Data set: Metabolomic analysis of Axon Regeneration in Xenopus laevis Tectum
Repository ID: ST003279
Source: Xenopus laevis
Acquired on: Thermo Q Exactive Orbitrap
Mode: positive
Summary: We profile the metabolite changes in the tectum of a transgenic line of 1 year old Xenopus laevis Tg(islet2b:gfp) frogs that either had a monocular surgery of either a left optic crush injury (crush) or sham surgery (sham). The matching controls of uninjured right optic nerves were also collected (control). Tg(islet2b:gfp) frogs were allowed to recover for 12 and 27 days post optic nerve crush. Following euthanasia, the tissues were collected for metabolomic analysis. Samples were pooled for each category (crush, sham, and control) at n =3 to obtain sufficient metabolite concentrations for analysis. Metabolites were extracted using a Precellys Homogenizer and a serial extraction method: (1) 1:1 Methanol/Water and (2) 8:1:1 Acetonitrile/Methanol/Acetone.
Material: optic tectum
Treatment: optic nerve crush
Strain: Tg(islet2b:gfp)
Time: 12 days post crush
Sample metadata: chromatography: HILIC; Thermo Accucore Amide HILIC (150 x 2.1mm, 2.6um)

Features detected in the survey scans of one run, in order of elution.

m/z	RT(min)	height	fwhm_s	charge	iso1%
880.509	3.62	3.2e5	21	1	65
500.275	3.64	9.1e5	23	1	27
482.322	3.64	1.7e5	17	-	-
454.291	3.64	1.5e5	18	-	-
330.299	3.64	8.3e4	25	-	-
84.058	3.66	7.8e5	9	-	-
136.050	3.66	4.5e5	153	-	-
101.107	3.66	2.6e5	39	-	-
103.058	3.66	1.5e5	103	-	-
100.114	3.66	1.4e5	22	-	-
622.405	3.66	1.2e5	10	-	-
621.392	3.66	9.5e4	20	-	-
452.275	3.66	8.8e4	19	-	-
94.053	3.68	1.2e5	136	-	-
184.073	3.69	1.1e5	14	-	-
303.291	3.69	1.0e5	17	-	-
120.055	3.75	3.4e5	152	-	-
67.030	3.76	1.5e5	134	-	-
168.122	3.76	1.1e5	77	-	-
335.245	3.78	8.3e4	22	-	-
520.338	3.80	6.1e5	16	-	-
524.369	3.80	4.5e5	16	-	-
88.112	3.80	3.8e5	24	-	-
570.353	3.80	2.9e5	14	1	32
184.073	3.80	2.0e5	5	-	-
83.068	3.80	1.7e5	4	-	-
546.353	3.80	1.1e5	12	-	-
105.043	3.82	7.6e5	7	-	-
83.053	3.82	1.2e5	13	-	-
83.069	3.89	1.2e5	7	-	-
462.223	3.89	9.1e4	9	-	-
152.056	3.90	2.7e5	22	-	-
210.159	3.90	1.5e5	7	-	-
525.372	3.90	1.2e5	15	-	-
312.288	3.90	7.8e4	14	-	-
101.109	3.90	7.3e4	45	-	-
143.117	3.92	5.0e5	29	-	-
269.087	3.92	3.4e5	24	1	12
468.307	3.92	2.9e5	8	1	23
148.096	3.92	2.1e5	95	-	-
171.149	3.92	1.7e5	41	-	-
343.294	3.92	1.6e5	7	-	-
492.307	3.92	1.4e5	14	-	-
521.342	3.92	1.3e5	19	-	-
345.310	3.92	1.2e5	6	-	-
508.338	3.92	1.2e5	17	-	-
294.226	3.92	9.8e4	46	-	-
508.374	3.92	9.6e4	7	-	-
106.053	3.92	8.9e4	125	-	-
518.322	3.92	8.1e4	7	-	-
131.118	3.92	7.5e4	47	-	-
709.443	3.92	7.3e4	24	-	-
155.117	3.94	5.3e5	45	-	-
378.197	3.94	2.7e5	7	-	-
114.128	3.94	2.6e5	72	-	-
124.112	3.94	2.0e5	59	-	-
337.239	3.94	1.7e5	7	-	-
196.144	3.94	1.7e5	9	-	-
191.154	3.94	9.1e4	35	-	-
476.239	3.94	7.4e4	21	-	-
362.252	3.94	7.3e4	22	-	-
610.369	3.94	7.2e4	8	-	-
84.058	3.96	7.0e5	21	-	-
542.286	3.96	1.2e5	22	-	-
85.067	3.96	1.0e5	72	-	-
436.208	3.96	7.7e4	19	-	-
222.169	3.97	5.6e5	80	-	-
80.050	3.97	3.9e5	98	-	-
168.122	3.97	1.3e5	9	-	-
89.098	3.97	8.1e4	69	-	-
95.024	3.99	6.2e5	150	-	-
98.097	3.99	1.5e5	68	-	-
100.076	4.01	8.0e4	113	-	-
250.200	4.06	5.5e5	122	1	16
170.128	4.06	3.1e5	10	-	-
83.056	4.06	3.0e5	12	-	-
164.091	4.06	3.0e5	30	-	-
412.208	4.06	2.7e5	12	-	-
159.112	4.06	2.5e5	7	-	-
317.279	4.06	1.8e5	7	-	-
130.097	4.06	1.5e5	10	-	-
278.066	4.06	1.5e5	4	-	-
183.112	4.06	1.5e5	13	-	-
178.122	4.06	1.4e5	43	-	-
440.266	4.06	1.1e5	101	-	-
198.112	4.06	1.1e5	15	-	-
206.174	4.06	1.0e5	7	-	-
278.232	4.06	9.9e4	32	-	-
142.122	4.06	9.7e4	32	-	-
291.215	4.06	9.2e4	15	-	-
157.133	4.06	8.1e4	17	-	-
252.019	4.06	7.9e4	29	-	-
154.097	4.06	7.2e4	23	-	-
208.154	4.06	6.9e4	47	-	-
141.102	4.08	7.3e5	18	1	8
116.107	4.08	7.1e5	38	-	-
168.113	4.08	6.9e5	27	1	11
182.128	4.08	5.4e5	8	-	-
352.181	4.08	5.0e5	9	1	30
167.117	4.08	4.4e5	16	-	-
571.284	4.08	3.8e5	21	-	-
296.242	4.08	3.5e5	22	-	-
388.253	4.08	3.3e5	6	-	-
127.123	4.08	3.2e5	12	-	-
127.086	4.08	2.5e5	46	-	-
432.279	4.08	2.3e5	6	-	-
99.092	4.08	2.2e5	36	-	-
315.263	4.08	2.0e5	15	-	-
135.015	4.08	2.0e5	7	-	-
144.138	4.08	1.9e5	48	-	-
166.122	4.08	1.9e5	6	-	-
384.177	4.08	1.6e5	16	-	-
109.076	4.08	1.5e5	40	-	-
328.232	4.08	1.5e5	5	-	-
295.128	4.08	1.5e5	14	-	-
317.148	4.08	1.4e5	13	-	-
396.207	4.08	1.3e5	5	-	-
422.192	4.08	1.3e5	16	-	-
135.114	4.08	1.1e5	15	-	-
130.086	4.08	1.1e5	46	-	-
177.138	4.08	1.1e5	9	-	-
165.138	4.08	1.1e5	8	-	-
382.161	4.08	1.1e5	13	-	-
152.107	4.08	1.1e5	20	-	-
184.144	4.08	1.0e5	13	-	-
172.169	4.08	1.0e5	10	-	-
201.159	4.08	9.7e4	8	-	-
73.076	4.08	9.5e4	27	-	-
197.164	4.08	9.4e4	19	-	-
225.159	4.08	9.3e4	6	-	-
197.128	4.08	9.1e4	8	-	-
389.176	4.08	9.0e4	10	-	-
144.113	4.08	8.9e4	12	-	-
98.080	4.08	8.8e4	38	-	-
264.195	4.08	8.7e4	7	-	-
182.081	4.08	8.5e4	21	-	-
440.239	4.08	8.3e4	14	-	-
353.144	4.08	8.2e4	14	-	-
314.180	4.08	8.1e4	13	-	-
263.088	4.08	7.8e4	23	-	-
228.231	4.08	7.7e4	13	-	-
502.254	4.08	7.5e4	29	-	-
183.162	4.08	7.2e4	17	-	-
285.327	4.08	7.1e4	5	-	-
428.335	4.08	7.0e4	9	-	-
224.185	4.08	7.0e4	37	-	-
128.118	4.08	6.8e4	16	-	-
173.128	4.08	6.8e4	38	-	-
81.046	4.09	1.2e5	20	-	-
123.055	4.09	9.4e4	117	-	-
180.174	4.09	8.1e4	32	-	-
193.143	4.09	7.3e4	77	-	-
150.091	4.09	6.9e4	71	-	-
151.096	4.11	9.2e4	44	-	-
84.058	4.13	6.0e5	21	-	-
210.169	4.13	1.5e5	99	-	-
139.069	4.16	1.2e5	142	-	-
155.087	4.18	7.9e5	9	1	5
117.113	4.18	6.8e5	17	1	5
168.126	4.18	3.8e5	24	-	-
153.102	4.18	3.7e5	26	-	-
296.209	4.18	2.9e5	13	-	-
160.133	4.18	2.8e5	21	-	-
115.087	4.18	2.3e5	34	-	-
176.139	4.18	2.3e5	4	-	-
212.152	4.18	1.9e5	14	-	-
123.091	4.18	1.8e5	27	-	-
224.175	4.18	1.3e5	28	-	-
195.098	4.18	1.3e5	16	-	-
170.123	4.18	1.2e5	26	-	-
118.121	4.18	1.2e5	8	-	-
114.104	4.18	1.1e5	16	-	-
298.206	4.18	1.1e5	13	-	-
165.025	4.18	1.0e5	16	-	-
180.109	4.18	9.7e4	5	-	-
176.128	4.18	8.0e4	27	-	-
218.186	4.18	7.9e4	25	-	-
207.136	4.18	7.8e4	10	-	-
572.286	4.18	7.8e4	19	-	-
100.087	4.20	8.1e5	47	-	-
91.113	4.25	8.8e5	76	-	-
155.087	4.25	7.6e5	13	-	-
70.066	4.25	1.1e5	79	-	-
90.055	4.25	7.9e4	87	-	-
84.081	4.27	2.1e5	158	-	-
114.091	4.27	1.2e5	74	-	-
427.244	4.27	1.2e5	17	-	-
118.125	4.29	7.5e4	27	-	-
74.060	4.30	1.8e5	39	-	-
87.056	4.32	2.2e5	47	-	-
210.137	4.32	7.8e4	15	-	-
115.050	4.32	7.0e4	69	-	-
136.075	4.32	6.8e4	119	-	-
232.115	4.34	2.8e5	22	-	-
168.122	4.34	1.2e5	9	-	-
119.144	4.34	1.0e5	28	-	-
212.139	4.34	7.1e4	23	-	-
154.093	4.36	9.8e4	22	-	-
210.138	4.37	1.3e5	16	-	-
169.097	4.37	1.3e5	19	-	-
